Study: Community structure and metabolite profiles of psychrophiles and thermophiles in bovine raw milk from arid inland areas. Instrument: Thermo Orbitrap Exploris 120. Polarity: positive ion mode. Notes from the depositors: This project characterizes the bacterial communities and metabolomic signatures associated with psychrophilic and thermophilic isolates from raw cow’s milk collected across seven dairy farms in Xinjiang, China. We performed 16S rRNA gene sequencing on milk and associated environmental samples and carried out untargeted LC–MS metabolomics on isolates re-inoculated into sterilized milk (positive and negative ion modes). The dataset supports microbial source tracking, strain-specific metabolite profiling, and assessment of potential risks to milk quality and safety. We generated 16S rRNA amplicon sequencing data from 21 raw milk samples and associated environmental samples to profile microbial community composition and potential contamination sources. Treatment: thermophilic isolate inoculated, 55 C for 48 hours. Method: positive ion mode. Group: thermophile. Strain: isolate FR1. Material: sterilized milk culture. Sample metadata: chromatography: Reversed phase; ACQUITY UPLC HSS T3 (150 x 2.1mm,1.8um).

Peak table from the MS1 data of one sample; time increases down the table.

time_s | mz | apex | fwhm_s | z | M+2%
48 | 306.0595 | 1.1e5 | 1 | - | -
48 | 258.0066 | 1.1e5 | 2 | - | -
48 | 385.0933 | 1.1e5 | 3 | - | -
48 | 378.0255 | 1.0e5 | 2 | - | -
48 | 277.0901 | 7.3e5 | 3 | - | -
48 | 667.2306 | 6.6e5 | 2 | 1 | 12
48 | 186.0741 | 6.3e5 | 1 | - | -
48 | 111.0205 | 6.0e5 | 4 | - | -
48 | 163.0605 | 5.8e5 | 3 | - | -
48 | 102.0552 | 5.4e5 | 3 | - | -
48 | 100.5102 | 5.3e5 | 4 | - | -
48 | 533.1569 | 5.3e5 | 2 | 2 | -
48 | 275.9934 | 4.7e5 | 3 | - | -
48 | 438.0472 | 4.6e5 | 3 | 1 | 34
48 | 883.2591 | 4.4e5 | 1 | 2 | -
48 | 711.6974 | 3.7e5 | 2 | - | -
48 | 115.0869 | 3.6e5 | 3 | - | -
48 | 482.1860 | 3.6e5 | 1 | - | -
48 | 369.0864 | 3.4e5 | 2 | 2 | -
48 | 343.1246 | 3.1e5 | 3 | - | -
48 | 506.1738 | 2.8e5 | 2 | - | -
48 | 262.1769 | 2.7e5 | 2 | - | -
48 | 258.1319 | 2.7e5 | 1 | - | -
48 | 293.0641 | 2.3e5 | 2 | - | -
48 | 235.0933 | 2.3e5 | 3 | - | -
48 | 289.0927 | 2.1e5 | 3 | - | -
48 | 525.1682 | 2.0e5 | 1 | 2 | -
48 | 456.0571 | 1.9e5 | 2 | - | -
48 | 200.0258 | 1.9e5 | 3 | - | -
48 | 567.5986 | 1.7e5 | 1 | 2 | -
48 | 882.7567 | 1.7e5 | 1 | - | -
48 | 205.0690 | 1.6e5 | 2 | - | -
48 | 190.1443 | 1.5e5 | 3 | - | -
48 | 540.1448 | 1.4e5 | 1 | - | -
48 | 543.6436 | 1.4e5 | 2 | - | -
48 | 289.0684 | 1.3e5 | 2 | - | -
48 | 240.0523 | 1.2e5 | 2 | - | -
48 | 376.1464 | 1.0e5 | 3 | - | -
48 | 413.0881 | 1.0e5 | 2 | - | -
48 | 143.0400 | 1.0e5 | 4 | - | -
